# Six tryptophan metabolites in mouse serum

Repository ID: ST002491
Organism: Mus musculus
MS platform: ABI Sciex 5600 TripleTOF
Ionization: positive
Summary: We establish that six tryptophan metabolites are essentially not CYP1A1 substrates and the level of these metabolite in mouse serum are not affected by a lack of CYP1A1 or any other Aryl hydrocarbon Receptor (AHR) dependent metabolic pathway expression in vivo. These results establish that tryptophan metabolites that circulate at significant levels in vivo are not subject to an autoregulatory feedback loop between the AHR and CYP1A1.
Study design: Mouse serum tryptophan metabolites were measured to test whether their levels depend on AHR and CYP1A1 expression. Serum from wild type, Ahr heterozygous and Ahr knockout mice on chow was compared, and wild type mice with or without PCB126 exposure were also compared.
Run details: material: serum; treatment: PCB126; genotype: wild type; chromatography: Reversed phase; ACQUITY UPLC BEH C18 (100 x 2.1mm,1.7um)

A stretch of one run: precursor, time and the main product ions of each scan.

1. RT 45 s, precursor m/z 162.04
73.028	100
116.070	40
70.064	16
57.934	15
84.962	9
82.012	9
55.932	6
98.961	5
148.951	5
143.952	5
99.969	3
58.941	3
88.075	1
84.954	1

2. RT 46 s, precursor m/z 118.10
72.937	100
58.065	50
71.929	41
55.934	34
89.939	22
59.074	16
56.942	6
98.960	4
57.932	3
76.930	3
58.951	2
73.087	2
59.931	2

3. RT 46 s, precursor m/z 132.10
90.902	100
72.936	26
73.936	18
55.933	14
90.938	11
71.928	7
89.937	6
103.966	5
113.959	4
62.929	4
90.047	2
67.940	2
61.927	2
56.934	1
51.938	1

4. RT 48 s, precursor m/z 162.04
73.028	100
116.069	25
98.959	20
55.932	17
57.934	15
143.969	13
126.971	10
70.061	9
102.940	9
70.069	8
99.966	7
84.945	5
84.957	4
143.897	3
85.942	3
57.939	2
56.935	2
72.932	1

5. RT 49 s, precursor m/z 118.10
72.937	100
58.065	43
71.929	38
55.934	29
89.940	23
59.074	13
57.936	5
58.953	3
56.942	3
56.966	3
98.964	2
73.945	2
59.932	2
58.940	2
76.930	2
100.943	1

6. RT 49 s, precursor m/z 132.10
90.903	100
72.934	37
55.935	17
73.937	16
89.939	11
71.927	9
90.940	8
113.959	6
62.931	5
62.926	4
56.935	4
114.969	3
61.930	3
103.951	2
56.941	1

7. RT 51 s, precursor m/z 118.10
72.937	100
58.065	44
71.928	35
55.934	24
89.939	19
58.953	14
59.072	13
98.960	7
57.934	3
90.944	3
82.011	2
76.927	2
58.944	2
57.940	2
100.927	1
99.937	1

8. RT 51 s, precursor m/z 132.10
90.903	100
72.936	42
73.938	19
89.941	16
55.934	15
71.928	14
113.956	9
62.927	7
103.944	3
61.927	3
56.941	2
56.934	1

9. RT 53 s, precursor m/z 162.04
73.028	100
116.069	32
82.015	22
120.952	20
102.941	12
99.968	11
98.960	9
70.064	9
58.941	8
57.933	7
102.947	6
130.944	5
130.956	4
53.940	3
144.017	3
84.944	2
69.986	2
134.071	1
126.965	1

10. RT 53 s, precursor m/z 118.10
72.937	100
58.065	36
55.933	30
71.928	27
89.939	23
58.952	16
59.073	9
100.941	4
56.942	2
99.966	2
99.976	1
73.085	1

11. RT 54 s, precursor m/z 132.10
90.901	100
72.933	45
73.938	30
55.933	19
62.926	19
71.928	17
90.940	15
113.954	14
56.933	6
69.982	4
89.939	3
114.966	3
89.934	2

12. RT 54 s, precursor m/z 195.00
165.069	100

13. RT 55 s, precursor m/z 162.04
73.027	100
116.069	44
85.084	7
70.066	7
57.938	2

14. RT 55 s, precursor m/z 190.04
85.083	100

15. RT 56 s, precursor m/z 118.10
58.067	100
72.937	97
71.930	82
89.936	39
59.073	24
55.933	5

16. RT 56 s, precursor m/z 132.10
89.939	100
72.939	45

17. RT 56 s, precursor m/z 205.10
90.976	100

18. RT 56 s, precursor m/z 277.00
209.058	100

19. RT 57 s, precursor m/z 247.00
247.067	100
247.105	93
246.931	60
247.015	40
247.178	27
247.088	27

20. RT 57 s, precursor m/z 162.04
73.028	100
85.084	67
116.072	45

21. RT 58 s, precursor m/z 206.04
90.979	100

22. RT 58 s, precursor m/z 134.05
70.063	100

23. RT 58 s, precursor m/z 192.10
192.083	100

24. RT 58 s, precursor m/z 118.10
58.064	100
72.935	37
72.940	12

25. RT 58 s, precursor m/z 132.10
71.934	100

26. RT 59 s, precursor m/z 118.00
58.064	100

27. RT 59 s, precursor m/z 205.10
90.975	100

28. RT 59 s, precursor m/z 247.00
186.912	100

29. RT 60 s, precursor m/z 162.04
73.026	100

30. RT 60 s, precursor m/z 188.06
120.002	100

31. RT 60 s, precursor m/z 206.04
90.974	100

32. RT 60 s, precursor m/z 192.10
174.033	100

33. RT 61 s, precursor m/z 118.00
58.953	100

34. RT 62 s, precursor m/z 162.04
85.084	100
84.085	57
131.091	47
56.046	15

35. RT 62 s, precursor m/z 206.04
146.983	100

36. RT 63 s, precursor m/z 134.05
134.019	100

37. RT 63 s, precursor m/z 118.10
58.065	100
59.072	25
56.050	2
55.931	1

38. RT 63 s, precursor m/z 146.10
72.082	100

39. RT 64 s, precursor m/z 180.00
180.058	100
180.067	100

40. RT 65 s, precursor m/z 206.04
206.060	100
206.155	25
206.074	18
